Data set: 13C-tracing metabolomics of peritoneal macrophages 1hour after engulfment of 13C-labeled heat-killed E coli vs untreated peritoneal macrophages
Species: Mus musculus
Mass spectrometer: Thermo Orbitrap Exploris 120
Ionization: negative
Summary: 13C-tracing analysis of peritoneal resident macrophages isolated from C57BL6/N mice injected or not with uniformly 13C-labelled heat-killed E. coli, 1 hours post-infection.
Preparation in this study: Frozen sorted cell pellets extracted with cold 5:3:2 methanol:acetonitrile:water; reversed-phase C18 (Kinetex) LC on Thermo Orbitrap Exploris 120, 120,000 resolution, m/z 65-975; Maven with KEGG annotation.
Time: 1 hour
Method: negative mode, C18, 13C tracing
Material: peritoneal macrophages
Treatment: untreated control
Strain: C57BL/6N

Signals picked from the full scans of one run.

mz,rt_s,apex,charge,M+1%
127.001,75,2.6e5,-,-
121.030,75,1.7e5,1,10
80.917,76,5.7e5,-,-
194.906,76,2.5e5,-,-
160.038,76,1.2e5,-,-
97.041,76,1.1e5,-,-
129.056,77,1.7e5,-,-
235.980,77,8.4e4,-,-
174.992,77,1.8e5,-,-
87.009,77,1.0e5,-,-
147.959,78,1.3e5,-,-
193.963,78,1.5e5,-,-
127.001,78,2.9e5,1,4
93.021,78,1.4e5,-,-
80.917,78,5.8e5,-,-
103.040,78,4.0e5,-,-
117.929,78,2.1e5,-,-
115.076,78,1.0e5,-,-
101.024,79,1.9e5,-,-
126.965,80,7.4e5,-,-
97.041,80,9.8e4,-,-
80.917,80,5.8e5,-,-
177.968,80,3.2e5,-,-
75.009,80,1.6e5,-,-
129.056,81,1.8e5,-,-
126.905,81,1.6e5,-,-
120.032,82,2.6e5,-,-
97.041,82,9.4e4,-,-
80.917,82,5.8e5,-,-
101.024,82,2.0e5,-,-
74.025,82,1.4e5,-,-
87.009,82,1.0e5,-,-
121.030,82,9.0e4,-,-
126.965,82,7.4e5,-,-
78.919,82,5.3e5,-,-
157.123,83,1.7e5,-,-
129.056,83,1.6e5,-,-
112.986,83,1.1e5,-,-
116.972,83,9.6e4,-,-
93.021,83,1.3e5,-,-
117.929,83,2.2e5,-,-
126.905,83,1.6e5,-,-
193.963,83,1.4e5,-,-
194.906,84,2.4e5,-,-
101.024,84,2.1e5,-,-
98.025,84,1.4e5,-,-
85.029,84,8.2e4,-,-
187.010,85,7.2e4,-,-
98.025,85,1.4e5,-,-
103.040,85,4.0e5,-,-
187.098,85,3.9e5,1,10
126.965,86,7.1e5,-,-
78.919,86,5.6e5,-,-
117.929,86,2.1e5,-,-
101.024,86,1.8e5,-,-
126.905,86,1.5e5,-,-
93.021,86,1.3e5,-,-
121.030,86,9.1e4,-,-
83.025,86,5.3e5,-,-
68.014,86,1.6e5,-,-
86.025,86,1.3e5,-,-
96.960,86,1.2e5,-,-
97.041,87,1.0e5,-,-
174.992,87,1.5e5,-,-
98.025,87,1.4e5,-,-
74.025,88,1.2e5,-,-
83.025,88,5.5e5,-,-
129.056,88,1.7e5,-,-
126.905,88,1.6e5,-,-
109.041,88,7.2e4,-,-
80.917,88,5.8e5,-,-
117.929,88,2.0e5,-,-
155.002,88,1.0e5,-,-
112.986,89,1.2e5,-,-
157.123,90,1.7e5,-,-
126.965,90,7.3e5,-,-
97.041,90,8.5e4,-,-
87.009,90,1.1e5,-,-
127.001,91,3.0e5,-,-
147.959,91,1.3e5,-,-
97.041,91,9.1e4,-,-
121.030,91,8.2e4,-,-
129.056,92,1.8e5,-,-
93.021,92,1.5e5,-,-
83.025,92,4.0e5,-,-
194.049,92,8.2e4,-,-
194.906,92,2.7e5,-,-
157.123,92,1.7e5,-,-
129.056,92,1.6e5,-,-
271.940,92,9.7e4,-,-
194.906,93,2.4e5,-,-
98.025,93,1.6e5,-,-
126.965,94,7.3e5,-,-
126.905,94,1.4e5,-,-
236.971,94,7.6e5,-,-
127.001,94,3.1e5,-,-
75.009,94,1.6e5,-,-
74.025,94,1.2e5,-,-
121.030,94,8.4e4,-,-
174.992,94,1.4e5,-,-
317.977,94,1.0e5,-,-
80.917,94,5.9e5,-,-
177.968,95,3.1e5,-,-
101.024,95,2.1e5,-,-
83.025,95,4.7e5,-,-
127.001,95,3.4e5,-,-
98.025,95,1.6e5,-,-
115.040,95,1.4e5,-,-
117.929,95,1.9e5,-,-
83.025,96,3.9e5,-,-
173.046,96,1.4e5,-,-
78.919,97,5.7e5,-,-
120.032,97,2.6e5,-,-
101.024,97,2.1e5,-,-
98.025,97,1.5e5,-,-
127.001,97,3.5e5,-,-
83.025,97,4.1e5,-,-
129.056,98,2.2e5,-,-
143.991,98,7.0e4,-,-
98.025,99,1.6e5,-,-
101.024,100,2.2e5,-,-
213.077,100,5.6e5,1,11
83.025,100,5.1e5,-,-
203.092,100,2.7e5,1,11
134.047,100,2.7e5,-,-
95.025,100,8.0e4,-,-
245.103,100,8.4e5,1,11
236.971,100,7.5e5,-,-
199.007,100,2.0e5,-,-
259.082,100,1.8e5,-,-
216.096,100,1.2e5,-,-
182.046,100,7.3e4,-,-
345.028,100,7.0e4,-,-
228.096,100,6.9e4,-,-
243.087,101,3.6e5,1,10
183.066,101,1.5e5,-,-
109.041,101,8.6e4,-,-
164.035,101,6.9e4,-,-
241.072,101,2.2e5,-,-
271.083,101,1.0e5,-,-
229.108,101,8.1e5,1,10
145.087,101,3.2e5,-,-
186.114,101,1.3e5,-,-
164.072,101,1.2e5,-,-
177.968,102,3.4e5,-,-
247.119,102,3.2e5,-,-
137.024,102,1.6e5,-,-
106.041,102,1.4e5,-,-
267.087,102,7.6e4,-,-
165.019,102,1.1e5,-,-
204.124,102,1.1e5,-,-
199.098,102,6.6e5,1,14
159.103,102,4.4e5,1,8
155.108,102,1.3e5,-,-
179.035,102,1.1e5,-,-
97.041,102,9.5e4,-,-
101.061,102,2.2e5,-,-
243.171,102,9.6e4,-,-
357.119,102,7.9e4,-,-
85.029,103,3.3e5,-,-
213.012,103,3.2e5,-,-
185.028,103,2.4e5,-,-
283.082,103,1.3e5,-,-
233.103,103,1.2e5,-,-
255.087,103,5.1e5,1,14
182.009,104,4.6e5,-,-
157.087,104,3.8e5,-,-
153.092,104,3.0e5,-,-
219.087,104,1.9e5,-,-
503.214,104,9.5e4,-,-
231.124,104,2.0e5,-,-
311.127,104,8.2e4,-,-
333.092,104,6.1e5,-,-
213.113,104,3.7e5,-,-
231.160,104,2.0e5,-,-
224.919,104,1.3e5,-,-
362.154,104,1.3e5,-,-
185.075,104,1.1e5,-,-
469.208,104,1.1e5,-,-
411.166,104,9.0e4,-,-
275.150,105,7.6e5,1,16
251.969,105,4.0e5,-,-
183.103,105,3.4e5,-,-
249.032,105,3.3e5,-,-
295.122,105,3.2e5,-,-
252.967,105,3.1e5,-,-
364.125,105,1.7e5,-,-
205.145,105,1.3e5,-,-
517.229,105,1.0e5,-,-
352.125,105,9.8e4,-,-
455.193,105,9.1e4,-,-
291.109,105,9.0e4,-,-
483.224,105,8.4e4,-,-
515.214,105,7.5e4,-,-
285.182,105,6.9e4,-,-
441.177,105,6.7e4,-,-
293.107,105,2.1e5,-,-
203.129,105,2.0e5,-,-
263.150,105,1.6e5,-,-
441.213,105,1.4e5,-,-
501.234,105,1.1e5,-,-
425.182,105,1.1e5,-,-
529.265,105,1.1e5,-,-
453.213,105,8.9e4,-,-
367.176,105,8.5e4,-,-
485.203,105,8.3e4,-,-
499.219,105,8.1e4,-,-
184.098,105,7.0e4,-,-
529.229,105,6.8e4,-,-
372.174,105,6.8e4,-,-
557.260,105,6.8e4,-,-
333.192,105,4.6e5,1,19
408.151,105,4.2e5,-,-
347.135,105,4.1e5,-,-
214.145,105,3.7e5,-,-
159.066,105,3.5e5,-,-
333.119,105,2.8e5,-,-
165.056,105,2.7e5,-,-
277.129,105,2.3e5,-,-
263.114,105,2.2e5,-,-
210.041,105,2.1e5,-,-
369.192,105,1.8e5,-,-
411.203,105,1.2e5,-,-
337.106,105,1.1e5,-,-
405.050,105,1.1e5,-,-
396.187,105,1.1e5,-,-
335.171,105,1.0e5,-,-
325.087,105,1.0e5,-,-
513.234,105,7.6e4,-,-
323.150,105,6.8e4,-,-
234.064,105,7.6e5,-,-
239.129,105,4.7e5,-,-
350.109,105,4.1e5,-,-
329.197,105,3.1e5,-,-
189.113,105,3.1e5,-,-
381.132,105,2.6e5,-,-
195.139,105,1.8e5,-,-
422.167,105,1.5e5,-,-
463.092,105,1.5e5,-,-
543.245,105,9.0e4,-,-
395.148,105,8.8e4,-,-
531.281,105,8.7e4,-,-
499.255,105,8.7e4,-,-
439.197,105,8.5e4,-,-
347.208,105,8.4e4,-,-
483.152,106,3.9e5,-,-
247.072,106,3.7e5,-,-
231.087,106,2.9e5,-,-
323.090,106,2.8e5,-,-
391.161,106,1.4e5,-,-
321.192,106,1.4e5,-,-
168.067,106,1.3e5,-,-
427.234,106,1.2e5,-,-
385.223,106,1.2e5,-,-
293.140,106,1.0e5,-,-
383.207,106,9.3e4,-,-
201.113,106,8.0e5,-,-
245.139,106,7.7e5,1,17
261.134,106,6.8e5,1,16
253.047,106,3.0e5,-,-
247.119,106,2.9e5,-,-
242.070,106,2.1e5,-,-
263.186,106,1.6e5,-,-
514.325,106,1.4e5,-,-
194.049,106,7.6e4,-,-
256.236,106,7.5e4,-,-
149.061,106,7.4e5,-,-
189.077,106,5.3e5,-,-
519.149,106,4.9e5,1,26
261.098,106,3.9e5,-,-
186.085,106,3.1e5,-,-
396.151,106,2.6e5,-,-
391.234,106,2.0e5,-,-
510.183,106,1.6e5,-,-
339.181,106,1.3e5,-,-
229.072,106,1.1e5,-,-
471.260,106,9.3e4,-,-
397.223,106,7.4e4,-,-
391.197,107,4.6e5,-,-
228.161,107,4.5e5,-,-
303.109,107,4.3e5,-,-
181.087,107,3.6e5,-,-
247.082,107,2.1e5,-,-
380.051,107,2.0e5,-,-
348.130,107,2.0e5,-,-
321.111,107,1.9e5,-,-
466.193,107,1.9e5,-,-
163.076,107,1.8e5,-,-
297.098,107,1.6e5,-,-
268.983,107,1.6e5,-,-
175.080,107,1.5e5,-,-
439.174,107,1.3e5,-,-
97.029,107,1.2e5,-,-
429.250,107,1.1e5,-,-
349.150,107,1.1e5,-,-
93.001,107,1.0e5,-,-
394.136,107,1.0e5,-,-
361.223,107,7.2e4,-,-
285.134,107,8.2e5,-,-
229.145,107,7.1e5,-,-
227.093,107,6.8e5,-,-
305.124,107,6.0e5,-,-
271.155,107,4.4e5,-,-
339.003,107,3.9e5,-,-
300.044,107,2.6e5,-,-
285.098,107,2.6e5,-,-
511.183,107,2.1e5,-,-
334.114,107,1.7e5,-,-
261.171,107,1.6e5,-,-
260.122,107,1.5e5,-,-
353.032,107,1.5e5,-,-
329.124,107,5.5e5,-,-
392.156,107,4.9e5,-,-
365.137,107,4.6e5,1,25
359.135,107,4.4e5,-,-
197.082,107,4.2e5,-,-
243.087,107,3.6e5,-,-
379.153,107,2.7e5,-,-
209.082,107,2.0e5,-,-
141.092,107,1.8e5,-,-
290.133,107,1.7e5,-,-
267.073,107,1.5e5,-,-
199.061,107,1.2e5,-,-
96.960,107,1.1e5,-,-
376.125,107,1.1e5,-,-
288.153,107,9.7e4,-,-
309.093,107,9.2e4,-,-
237.113,107,9.1e4,-,-
237.077,107,9.1e4,-,-
355.018,107,8.9e4,-,-
343.176,107,7.6e5,1,18
406.172,107,3.2e5,-,-
262.096,107,3.1e5,-,-
498.290,107,2.5e5,-,-
404.201,107,1.9e5,-,-
320.099,107,1.5e5,-,-
125.061,107,1.2e5,-,-
422.131,107,8.9e4,-,-
447.224,108,3.2e5,1,30
307.095,108,2.7e5,-,-
311.113,108,2.0e5,-,-
169.051,108,1.9e5,-,-
349.106,108,1.3e5,-,-
306.128,108,9.2e4,-,-
225.150,108,9.0e4,-,-
319.176,108,7.0e5,1,16
195.103,108,6.8e5,1,15
450.198,108,6.0e5,1,22
301.096,108,6.0e5,-,-
423.179,108,4.0e5,1,35
287.080,108,3.2e5,-,-
353.137,108,2.9e5,-,-
380.156,108,2.8e5,-,-
379.117,108,2.5e5,-,-
276.054,108,2.1e5,-,-
177.092,108,2.0e5,-,-
505.139,108,2.0e5,-,-
377.022,108,1.6e5,-,-
281.088,108,1.3e5,-,-
393.132,108,1.1e5,-,-
407.148,108,9.1e4,-,-
340.003,108,8.0e4,-,-
155.071,108,7.9e5,1,11
302.073,108,5.5e5,-,-
362.970,108,4.3e5,-,-
318.980,108,4.2e5,-,-
293.080,108,2.2e5,-,-
450.162,108,1.6e5,-,-
242.148,108,1.6e5,-,-
118.918,108,1.5e5,-,-
313.148,108,1.4e5,-,-
269.176,108,1.4e5,-,-
394.172,108,1.2e5,-,-
433.172,108,1.2e5,-,-
434.211,108,1.1e5,-,-
179.071,108,1.0e5,-,-
338.060,108,9.9e4,-,-
277.051,108,7.8e5,-,-
249.153,108,4.6e5,-,-
89.024,108,4.2e5,-,-
255.160,108,4.1e5,-,-
389.145,108,4.1e5,-,-
406.136,108,3.7e5,-,-
273.171,108,2.9e5,-,-
291.145,108,2.4e5,-,-
137.061,108,2.0e5,-,-
464.214,108,2.0e5,-,-
375.130,108,2.0e5,-,-
491.250,108,1.8e5,-,-
307.140,108,1.7e5,-,-
478.193,108,1.5e5,-,-
505.229,108,1.1e5,-,-
330.128,108,1.1e5,-,-
135.042,108,1.0e5,-,-
423.143,108,9.6e4,-,-
392.120,108,9.5e4,-,-
445.208,109,5.6e5,-,-
228.161,109,4.6e5,-,-
286.083,109,4.3e5,-,-
146.966,109,3.5e5,-,-
